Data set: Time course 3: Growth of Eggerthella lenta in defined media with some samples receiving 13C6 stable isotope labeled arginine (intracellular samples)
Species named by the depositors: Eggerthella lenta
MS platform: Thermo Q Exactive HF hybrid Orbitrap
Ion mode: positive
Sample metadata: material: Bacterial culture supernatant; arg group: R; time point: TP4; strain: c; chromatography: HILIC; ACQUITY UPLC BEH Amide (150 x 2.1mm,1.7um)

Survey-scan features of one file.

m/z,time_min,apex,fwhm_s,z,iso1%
205.0001,1.65,6.8e4,4,-,-
169.1266,1.65,5.6e4,4,-,-
320.8842,1.65,4.0e4,8,-,-
347.9467,1.66,1.7e5,5,-,-
133.0861,1.66,1.6e5,8,-,-
127.1231,1.66,4.2e4,7,-,-
173.0788,1.67,9.9e4,5,-,-
105.0700,1.67,4.9e4,92,-,-
214.0560,1.68,9.5e4,19,-,-
99.0137,1.68,9.3e4,6,-,-
189.0524,1.68,7.2e4,5,-,-
206.1394,1.68,6.5e4,10,-,-
552.7752,1.68,4.4e4,4,-,-
198.1768,1.69,2.9e5,6,-,-
437.8155,1.69,6.0e4,4,-,-
154.1227,1.69,4.8e4,8,-,-
332.3162,1.70,4.6e5,28,-,-
196.1553,1.70,3.4e5,7,-,-
200.1279,1.70,2.0e5,7,-,-
505.7497,1.70,5.8e4,15,-,-
114.9352,1.70,5.7e4,10,-,-
337.1214,1.70,4.5e4,7,-,-
124.0758,1.71,1.1e5,6,-,-
182.9411,1.71,8.8e4,6,-,-
132.1148,1.71,4.4e4,18,-,-
256.1758,1.71,4.6e5,9,-,-
123.0554,1.71,1.3e5,4,-,-
106.0322,1.71,1.0e5,4,-,-
256.0273,1.71,9.5e4,2,-,-
97.9727,1.71,6.6e4,5,-,-
84.0445,1.71,5.8e4,43,-,-
103.0867,1.71,4.5e4,5,-,-
153.1388,1.71,4.5e4,4,-,-
98.9659,1.71,4.3e4,6,-,-
214.1157,1.72,1.4e5,7,-,-
214.0605,1.72,1.0e5,4,-,-
214.1227,1.72,9.2e4,3,-,-
214.0511,1.72,8.5e4,6,-,-
196.1559,1.73,1.3e5,9,-,-
182.9701,1.73,8.4e4,10,-,-
198.1954,1.73,8.3e4,16,-,-
99.9692,1.73,8.1e4,6,-,-
183.0041,1.73,5.3e4,15,-,-
200.0742,1.73,5.1e4,10,-,-
140.9516,1.73,5.1e4,5,-,-
404.8166,1.73,3.9e4,10,-,-
126.9554,1.73,3.9e4,4,-,-
224.9884,1.74,1.5e5,22,-,-
333.3195,1.74,1.3e5,12,-,-
161.9735,1.74,5.3e4,10,-,-
128.9631,1.74,5.1e4,8,-,-
536.7278,1.74,4.7e4,16,-,-
156.1021,1.76,1.5e5,4,-,-
209.9459,1.76,6.6e4,22,-,-
174.1128,1.76,6.3e4,5,-,-
127.9754,1.76,4.8e4,4,-,-
214.2109,1.76,4.6e4,5,-,-
300.2021,1.77,5.5e5,6,1,13
214.1481,1.77,3.3e5,25,-,-
283.1754,1.77,1.9e5,4,-,-
93.0448,1.77,1.7e5,3,-,-
241.9988,1.77,1.1e5,3,-,-
213.2076,1.77,8.5e4,11,-,-
140.0474,1.77,8.1e4,3,-,-
133.9270,1.77,7.5e4,29,-,-
196.2210,1.77,7.4e4,17,-,-
357.8238,1.77,7.3e4,20,-,-
196.1512,1.77,6.5e4,10,-,-
144.9924,1.77,5.8e4,14,-,-
213.9738,1.77,5.1e4,3,-,-
144.9758,1.78,1.3e5,9,-,-
214.0624,1.78,1.2e5,3,-,-
94.0653,1.78,4.6e4,25,-,-
159.1130,1.79,3.0e5,9,-,-
214.0291,1.79,2.2e5,6,-,-
140.9915,1.79,9.2e4,49,-,-
119.9753,1.79,4.4e4,18,-,-
129.1023,1.79,4.0e4,7,-,-
99.0138,1.79,9.1e4,12,-,-
214.1297,1.80,6.5e4,7,-,-
98.0137,1.80,6.3e4,10,-,-
154.1228,1.80,4.0e4,4,-,-
248.1287,1.81,1.3e5,6,-,-
298.1342,1.81,9.2e4,3,-,-
394.7934,1.81,4.4e4,4,-,-
215.1517,1.81,4.2e4,4,-,-
214.2048,1.81,4.1e4,8,-,-
344.2282,1.82,3.3e5,7,1,19
115.9642,1.82,1.7e5,12,-,-
245.2667,1.82,1.2e5,20,-,-
197.1676,1.82,9.6e4,33,-,-
258.8860,1.82,6.8e4,14,-,-
99.0918,1.82,6.8e4,18,-,-
158.0348,1.82,4.2e4,2,-,-
90.5071,1.82,3.9e4,6,-,-
100.9321,1.83,4.5e5,25,-,-
221.0113,1.83,1.0e5,4,-,-
250.9854,1.83,1.0e5,3,-,-
214.1263,1.83,7.9e4,12,-,-
482.4054,1.83,5.0e4,5,-,-
